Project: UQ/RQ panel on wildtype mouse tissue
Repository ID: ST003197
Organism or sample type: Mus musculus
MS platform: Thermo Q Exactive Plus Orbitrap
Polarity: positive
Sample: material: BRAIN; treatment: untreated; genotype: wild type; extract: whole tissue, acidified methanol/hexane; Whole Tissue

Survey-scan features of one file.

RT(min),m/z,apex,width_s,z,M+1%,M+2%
4.57,680.616,1.1e5,5,-,-,-
4.57,642.527,1.0e5,6,-,-,-
4.57,678.480,1.0e5,276,-,-,-
4.57,908.732,1.0e5,3,-,-,-
4.57,615.586,9.8e4,11,-,-,-
4.57,643.531,9.8e4,2,-,-,-
4.57,894.726,9.2e4,22,-,-,-
4.57,656.549,8.7e4,4,-,-,-
4.57,608.574,7.0e4,5,-,-,-
4.57,959.738,6.9e4,3,-,-,-
4.57,953.768,6.8e4,4,-,-,-
4.57,915.732,6.7e4,7,-,-,-
4.57,657.562,6.5e4,2,-,-,-
4.57,955.706,6.4e4,4,-,-,-
4.58,820.662,7.7e5,5,1,53,-
4.58,939.830,6.2e5,3,1,64,-
4.58,780.667,5.9e5,4,-,-,-
4.58,762.648,5.6e5,4,1,48,-
4.58,610.631,4.8e5,6,-,-,-
4.58,624.503,3.9e5,4,1,48,16
4.58,611.626,2.6e5,4,-,-,-
4.58,838.650,2.3e5,4,-,-,-
4.58,888.669,2.0e5,2,1,63,-
4.58,961.798,1.8e5,3,-,-,-
4.58,754.622,1.7e5,3,1,52,-
4.58,962.786,1.5e5,5,1,53,-
4.58,956.867,1.0e5,2,-,-,-
4.58,912.734,6.8e4,7,-,-,-
4.58,696.646,6.5e4,5,-,-,-
4.58,708.634,6.4e4,6,1,49,-
4.58,638.652,6.4e4,2,-,-,-
4.58,968.742,6.0e4,7,-,-,-
4.59,647.460,4.5e5,2,-,-,-
4.59,768.604,2.3e5,3,1,31,-
4.59,692.512,8.3e4,3,-,-,-
4.59,950.779,6.8e4,5,-,-,-
4.59,843.719,6.6e4,5,-,-,-
4.60,604.527,1.4e5,6,-,-,-
4.60,662.593,8.1e4,4,-,-,-
4.61,867.652,2.8e5,10,-,-,-
4.61,936.752,1.2e5,6,-,-,-
4.62,902.704,9.9e4,3,-,-,-
4.62,720.645,8.0e4,5,-,-,-
4.64,801.663,7.6e4,5,-,-,-
4.64,840.693,7.0e4,8,-,-,-
4.64,783.679,6.3e4,4,-,-,-
4.64,941.707,6.2e4,4,1,85,-
4.65,830.687,2.8e5,2,-,-,-
4.65,863.650,9.3e4,4,-,-,-
4.65,877.685,7.0e4,6,-,-,-
4.65,885.704,6.2e4,4,-,-,-
4.66,924.271,3.3e5,2,1,85,82
4.66,838.727,1.9e5,3,1,56,-
4.66,860.697,1.8e5,8,-,-,-
4.66,804.667,1.3e5,2,1,49,-
4.66,920.741,1.1e5,17,-,-,-
4.66,921.748,1.1e5,13,-,-,-
4.66,618.557,9.0e4,5,-,-,-
4.66,778.690,8.6e4,7,-,-,-
4.66,629.569,8.0e4,2,-,-,-
4.67,623.387,1.5e6,2,1,41,11
4.67,696.474,2.7e5,3,1,48,-
4.67,676.612,9.2e4,5,1,48,-
4.67,980.801,6.4e4,7,1,55,-
4.69,906.722,1.5e5,4,1,73,-
4.69,892.692,1.3e5,5,-,-,-
4.69,934.750,9.4e4,9,-,-,-
4.70,663.455,4.5e7,4,1,46,11
4.70,680.480,1.5e7,4,1,47,12
4.70,708.511,1.1e7,4,1,49,13
4.70,736.542,3.8e6,4,1,51,14
4.70,685.435,2.7e6,4,1,44,12
4.70,701.409,1.8e6,3,1,46,17
4.70,607.392,1.4e6,4,1,43,9
4.70,750.522,1.4e6,5,1,55,21
4.70,762.556,6.0e5,5,1,58,29
4.70,726.461,4.4e5,4,1,56,13
4.70,663.220,3.0e5,4,1,49,-
4.70,663.688,2.9e5,4,1,46,-
4.70,836.569,2.4e5,2,-,-,-
4.70,722.516,2.2e5,4,1,51,106
4.70,975.770,2.1e5,5,1,68,-
4.70,807.406,1.8e5,4,1,71,-
4.70,732.941,1.3e5,2,1,63,-
4.70,806.407,1.3e5,2,-,-,-
4.70,774.560,1.3e5,3,1,69,47
4.70,663.153,1.1e5,4,1,48,-
4.70,766.533,1.0e5,5,1,47,-
4.70,680.725,9.5e4,4,1,56,-
4.70,706.499,9.2e4,4,1,52,-
4.70,663.757,9.0e4,3,1,44,-
4.70,798.357,6.8e4,2,1,75,-
4.70,708.769,6.4e4,3,-,-,-
4.70,766.379,6.3e4,3,1,66,-
4.70,731.490,4.1e5,4,1,47,-
4.70,893.703,1.5e5,10,-,-,-
4.70,734.650,7.3e4,4,1,49,-
4.70,721.505,7.0e4,5,-,-,-
4.71,809.678,8.7e4,20,-,-,-
4.71,783.664,6.3e4,12,-,-,-
4.72,834.681,2.4e6,7,1,51,-
4.72,812.698,2.1e6,9,1,50,17
4.72,794.690,8.6e5,8,1,51,20
4.72,851.671,6.5e5,14,1,42,-
4.72,833.675,3.4e5,8,-,-,-
4.72,632.634,1.7e5,2,-,-,-
4.72,830.707,1.5e5,12,1,40,-
4.72,838.703,1.3e5,7,-,-,-
4.72,837.704,1.2e5,4,-,-,-
4.73,842.709,7.8e4,6,-,-,-
4.73,905.579,6.2e4,7,-,-,-
4.76,930.731,1.9e5,3,1,66,-
4.76,958.752,9.6e4,3,1,63,-
4.77,816.696,3.4e5,4,1,54,25
4.77,690.630,1.0e5,5,1,54,-
4.77,637.622,7.8e4,4,-,-,-
4.77,658.603,6.6e4,5,1,57,21
4.77,843.722,6.0e4,6,-,-,-
4.78,821.650,4.8e5,5,1,68,24
4.78,714.593,7.2e4,3,1,49,-
4.78,869.711,7.0e4,5,-,-,-
4.79,836.690,4.4e5,11,-,-,-
4.79,790.683,1.3e5,2,1,49,-
4.79,815.717,1.3e5,12,-,-,-
4.79,620.604,9.0e4,6,1,46,23
4.79,748.677,7.8e4,5,1,54,-
4.79,652.638,7.0e4,3,1,42,-
4.79,918.739,6.0e4,7,-,-,-
4.80,628.608,9.0e4,4,1,39,-
4.80,624.608,7.4e4,10,-,-,-
4.80,923.739,6.6e4,8,1,79,-
4.81,646.606,2.0e5,6,1,53,-
4.84,944.742,3.0e5,4,1,60,27
4.84,949.692,1.8e5,4,1,65,-
4.84,972.771,1.4e5,4,1,62,28
4.84,738.632,9.0e4,4,1,58,-
4.84,927.728,7.2e4,16,-,-,-
4.84,743.574,6.3e4,4,1,68,-
4.85,790.665,1.6e5,4,1,49,-
4.85,764.638,1.5e5,3,1,51,-
4.85,863.654,1.4e5,7,1,85,-
4.85,769.588,1.0e5,4,1,52,-
4.85,704.643,9.9e4,4,1,55,-
4.85,858.704,9.1e4,6,1,60,-
4.85,842.689,8.1e4,4,1,74,-
4.87,837.689,9.5e4,6,-,-,-
4.90,986.781,9.3e4,4,1,61,26
4.90,800.666,7.1e4,28,-,-,-
4.90,796.683,6.1e4,2,1,57,-
4.91,958.758,1.6e5,3,1,84,42
4.91,602.575,1.5e5,4,-,-,-
4.91,998.291,1.4e5,3,1,77,-
4.91,614.626,1.0e5,170,-,-,-
4.91,963.706,1.0e5,4,-,-,-
4.91,628.595,7.7e4,5,-,-,-
4.92,660.615,1.3e5,5,1,52,21
4.92,634.619,6.1e4,6,1,43,-
4.93,604.526,1.4e5,15,-,-,-
4.93,652.639,1.0e5,18,1,48,-
4.94,912.722,8.3e4,4,1,76,-
4.94,925.719,6.5e4,21,-,-,-
4.95,738.541,7.2e4,2,1,48,-
4.96,750.407,1.1e5,3,1,40,44
4.96,943.740,6.7e4,9,-,-,-
4.96,938.793,6.5e4,5,-,-,-
4.97,610.627,7.0e5,17,1,43,-
4.97,608.601,7.7e4,6,-,-,-
4.97,865.655,6.4e4,18,-,-,-
4.97,910.726,6.4e4,21,-,-,-
4.97,935.718,6.2e4,16,1,71,-
4.98,844.731,8.0e4,6,1,58,-
4.99,610.186,2.9e6,4,1,58,44
4.99,631.115,1.9e5,3,1,54,54
5.00,972.772,1.8e5,4,1,67,23
5.00,977.722,1.2e5,4,1,63,24
5.00,922.760,1.0e5,19,1,65,-
5.00,896.744,8.6e4,4,-,-,-
5.01,766.657,2.6e5,5,1,51,24
5.01,771.612,2.2e5,5,1,62,-
5.01,616.590,1.5e5,6,1,41,-
5.01,787.580,7.6e4,6,-,-,-
5.02,792.674,2.7e5,6,1,50,-
5.02,797.630,1.7e5,5,1,58,-
5.02,740.645,1.5e5,4,1,45,-
5.02,745.596,1.4e5,4,1,46,-
5.04,648.631,5.0e5,5,1,47,15
5.04,630.620,3.7e5,6,1,47,-
5.04,638.661,1.5e5,16,1,45,9
5.04,670.615,6.4e4,5,1,52,16
5.04,941.738,6.0e4,12,-,-,-
5.05,603.524,3.5e5,17,-,-,-
5.07,796.650,9.0e4,2,-,-,-
5.09,860.679,6.7e4,3,-,-,-
5.10,622.617,8.2e4,6,1,51,-
5.10,604.609,6.6e4,8,1,50,-
5.15,867.689,6.5e4,15,-,-,-
5.16,911.723,1.0e5,39,-,-,-
5.16,907.689,7.7e4,10,1,55,-
5.16,881.666,6.6e4,8,1,73,-
5.17,912.738,7.4e4,27,-,-,-
5.17,902.744,7.3e4,9,1,66,-
5.17,906.778,6.3e4,17,-,-,-
5.17,928.748,6.1e4,14,-,-,-
5.18,937.744,6.8e4,12,-,-,-
5.18,885.716,6.0e4,26,-,-,-
5.19,824.658,9.6e4,4,1,72,-
5.23,799.648,6.9e4,6,-,-,-
5.26,980.280,9.6e4,33,-,-,-
5.31,981.281,9.6e4,33,1,92,57
5.32,631.549,1.1e5,14,-,-,-
5.33,705.133,9.3e4,4,-,-,-
5.33,706.133,6.8e4,4,-,-,-
5.34,684.205,1.4e6,4,1,66,52
5.34,638.659,2.5e5,14,1,47,-
5.35,615.580,9.5e5,13,1,44,10
5.36,794.612,1.7e5,4,1,44,-
5.36,865.679,7.9e4,9,1,74,-
5.37,793.611,2.0e5,3,-,-,-
5.37,634.651,1.8e5,4,1,49,15
5.37,869.720,1.1e5,9,1,64,-
5.37,891.692,1.1e5,7,1,67,-
5.37,917.707,9.1e4,9,1,59,-
5.37,935.719,9.0e4,14,1,62,61
5.37,886.752,6.3e4,5,1,77,-
5.38,930.780,6.4e4,14,-,-,-
5.39,909.709,1.7e5,12,1,63,-
5.39,904.764,1.1e5,11,1,60,-
5.40,628.376,2.3e5,4,1,42,-
5.40,883.694,1.0e5,11,1,61,-
5.40,878.745,6.5e4,12,-,-,-
5.43,968.773,2.6e5,4,1,77,31
5.43,608.638,1.2e5,5,1,44,-
5.43,989.699,1.0e5,4,1,66,37
5.43,973.728,8.6e4,4,1,61,-
5.45,721.583,1.1e5,4,1,31,-
5.46,699.598,2.0e5,5,1,51,16
5.48,944.768,6.5e4,5,1,77,-
5.56,817.610,1.3e5,6,1,63,25
5.57,812.661,2.6e5,6,1,63,28
5.57,795.630,2.2e5,5,1,60,20
5.63,622.653,7.2e4,5,1,48,-
5.64,897.746,1.1e5,16,1,56,-
5.64,944.774,6.8e4,4,1,77,-
5.65,920.734,8.3e4,18,-,-,-
5.67,893.713,2.3e5,9,1,61,-
5.67,871.741,1.2e5,9,1,61,24
5.67,888.772,8.7e4,7,-,-,-
5.67,916.810,7.5e4,5,-,-,-
5.69,867.700,1.1e5,8,-,-,-
5.69,868.717,7.6e4,15,-,-,-
5.73,662.681,9.3e4,5,1,51,16
5.75,615.586,7.6e4,83,-,-,-
5.75,610.628,6.1e4,10,-,-,-
5.81,946.787,1.0e5,6,1,72,-
5.82,894.744,9.0e4,6,-,-,-
5.82,967.710,6.5e4,5,1,59,39
5.83,920.767,1.6e5,7,-,-,-
5.83,636.668,1.1e5,6,1,46,29
5.83,941.698,1.0e5,6,1,64,-
5.84,921.757,1.7e5,9,1,54,39
5.84,925.729,8.2e4,9,1,62,33
5.89,861.681,9.9e4,7,1,80,42
5.89,890.795,6.2e4,12,-,-,-
5.92,896.757,1.9e5,9,1,66,-
5.92,844.744,7.2e4,7,1,62,-
5.94,685.433,7.5e4,107,-,-,-
5.94,901.725,7.0e4,8,1,62,-
5.94,865.658,6.3e4,11,1,76,-
5.95,917.692,1.3e5,8,-,-,-
5.98,870.751,1.4e5,10,1,60,-
5.99,758.224,8.5e5,7,1,72,60
6.00,891.668,1.1e5,10,1,60,-
6.00,779.153,8.3e4,5,1,70,63
6.13,612.607,1.2e5,9,1,42,-
6.14,666.608,6.3e4,20,1,41,-
6.17,863.698,6.8e4,6,1,60,-
6.18,880.727,1.0e5,6,1,68,28
6.19,640.590,2.6e5,28,1,45,-
6.19,885.679,6.7e4,7,1,57,30
6.22,610.574,1.3e5,14,-,-,-
6.23,897.748,8.0e4,7,-,-,-
6.23,611.590,6.1e4,39,-,-,-
6.24,943.716,1.5e5,7,1,64,35
6.24,948.805,7.1e4,7,1,72,-
6.26,922.787,2.5e5,6,1,80,41
6.26,927.740,1.3e5,6,1,70,28
6.30,896.765,1.1e5,5,-,-,-
6.31,897.762,1.1e5,6,-,-,-
6.35,898.785,2.4e5,7,1,59,-
6.36,919.714,2.1e5,9,1,60,-
6.37,903.742,1.9e5,7,1,65,-
6.37,846.759,1.5e5,8,1,58,-
6.39,872.772,2.7e5,8,1,60,28
6.39,893.700,2.6e5,10,1,60,-
6.39,877.727,2.3e5,7,1,68,-
6.39,867.684,1.4e5,9,1,60,-
6.39,851.711,1.3e5,7,1,66,-
6.41,820.744,6.7e4,8,1,58,-
6.41,825.701,6.5e4,8,1,69,-
6.42,841.670,6.0e4,9,1,58,-
6.58,610.587,1.1e5,22,-,-,-
6.63,612.610,1.8e5,206,1,43,-
6.69,638.607,2.3e5,36,1,46,-
6.71,668.621,3.3e5,40,1,47,-
6.71,696.652,3.1e5,31,-,-,-
6.71,879.631,8.0e4,17,1,74,-
6.71,664.626,6.6e4,34,1,44,-
6.76,697.655,1.5e5,31,-,-,-
6.82,921.733,2.5e5,11,1,57,-
6.85,900.807,1.5e5,9,1,64,-
6.86,905.763,2.2e5,7,1,60,-
6.87,937.712,6.2e4,16,-,-,-
6.88,666.641,1.8e5,30,1,46,-
6.89,874.789,2.0e5,9,1,61,-
6.90,895.717,3.5e5,10,1,62,-
6.90,879.761,3.0e5,6,1,66,-
6.91,869.702,2.1e5,10,1,57,-
6.92,832.242,5.5e5,9,1,81,70
6.92,853.729,2.2e5,8,1,57,-
6.92,849.781,6.1e4,6,1,42,-
6.94,848.780,1.1e5,9,1,53,23
6.94,827.717,6.8e4,7,1,70,18
6.95,871.710,6.7e4,10,-,-,-
6.95,843.692,6.6e4,9,1,57,28
7.18,615.573,7.4e4,10,-,-,-
7.31,615.587,6.8e4,21,-,-,-
7.43,923.751,1.7e5,11,1,56,29
7.44,907.789,1.2e5,8,1,70,-
7.44,902.827,7.4e4,10,1,61,-
7.47,897.734,2.2e5,10,1,56,28
7.47,881.766,2.0e5,8,1,58,-
7.50,876.807,9.8e4,10,1,63,-
7.58,871.719,1.2e5,9,1,57,23
7.58,855.748,1.1e5,9,1,62,-
7.82,615.574,7.5e4,23,-,-,-
8.05,909.691,7.1e4,41,-,-,-
8.06,615.586,7.1e4,3,-,-,-
8.09,906.261,2.1e5,13,-,-,-
8.10,907.262,1.9e5,13,1,89,-
8.11,615.586,6.8e4,2,-,-,-
8.16,615.585,7.2e4,2,-,-,-
8.23,615.586,6.8e4,2,-,-,-
8.28,615.586,6.5e4,1,-,-,-
9.00,923.753,6.0e4,41,-,-,-
9.26,685.437,6.8e4,167,-,-,-
9.35,923.753,6.0e4,22,1,52,-
9.44,909.695,8.1e4,86,-,-,-
9.68,615.575,9.9e4,88,-,-,-
9.70,862.535,1.9e5,2,1,52,-
9.70,890.640,6.1e4,1,-,-,-
9.70,610.627,7.4e4,2,-,-,-
9.70,788.504,4.9e5,3,1,46,-
9.70,814.539,4.0e5,6,1,49,-
9.70,772.528,3.9e5,6,1,45,15
9.70,738.508,3.1e5,6,1,44,-
9.70,864.558,2.7e5,2,1,45,-
9.70,838.540,2.4e5,6,1,49,-
9.70,836.512,1.3e5,2,1,55,-
9.70,812.651,8.2e4,2,-,-,-
9.70,834.607,7.6e4,1,-,-,-
9.70,871.454,6.6e4,5,1,68,-
9.70,762.503,6.5e4,3,-,-,-
9.71,935.475,1.2e5,1,1,59,-
9.71,776.522,8.5e4,6,1,46,-
9.72,921.529,6.9e4,2,-,-,-
9.72,812.518,8.2e4,2,-,-,-
9.72,919.535,7.4e4,4,-,-,-
9.72,813.675,6.9e4,2,-,-,-
9.72,920.544,6.9e4,4,-,-,-
9.73,864.576,1.3e5,2,-,-,-
9.73,970.363,1.2e5,2,1,63,-
9.73,912.622,9.3e4,6,1,62,-
9.73,947.561,9.3e5,4,1,70,34
9.73,897.475,3.1e5,4,1,66,27
9.73,936.448,7.9e4,1,-,-,-
9.73,859.952,6.5e4,3,1,44,-
9.73,699.533,1.7e5,7,-,-,-
9.73,935.461,1.3e5,2,-,-,-
9.74,921.538,6.5e4,3,-,-,-
9.74,946.562,5.2e5,5,-,-,-
9.74,963.560,1.8e5,4,1,66,-
9.74,896.473,1.7e5,4,-,-,-
9.74,962.562,1.1e5,3,-,-,-
9.74,813.519,8.6e4,1,-,-,-
9.74,869.466,7.0e4,2,-,-,-
9.74,843.573,1.3e5,6,-,-,-
9.74,933.436,1.3e5,4,1,64,-
9.74,830.998,1.1e5,4,2,108,-
9.74,700.536,1.1e5,6,-,-,-
9.74,883.443,8.8e4,2,-,-,-
9.74,885.001,8.6e4,3,-,-,-
9.74,867.442,8.1e4,5,-,-,-
9.74,928.776,7.2e4,7,-,-,-
9.74,879.483,6.8e4,3,-,-,-
9.74,893.477,6.2e4,3,-,-,-
9.74,894.466,6.2e4,4,-,-,-
9.75,885.456,9.3e4,1,-,-,-
9.75,834.609,9.3e4,5,-,-,-
9.75,839.563,7.8e4,6,-,-,-
9.75,868.451,7.6e4,5,-,-,-
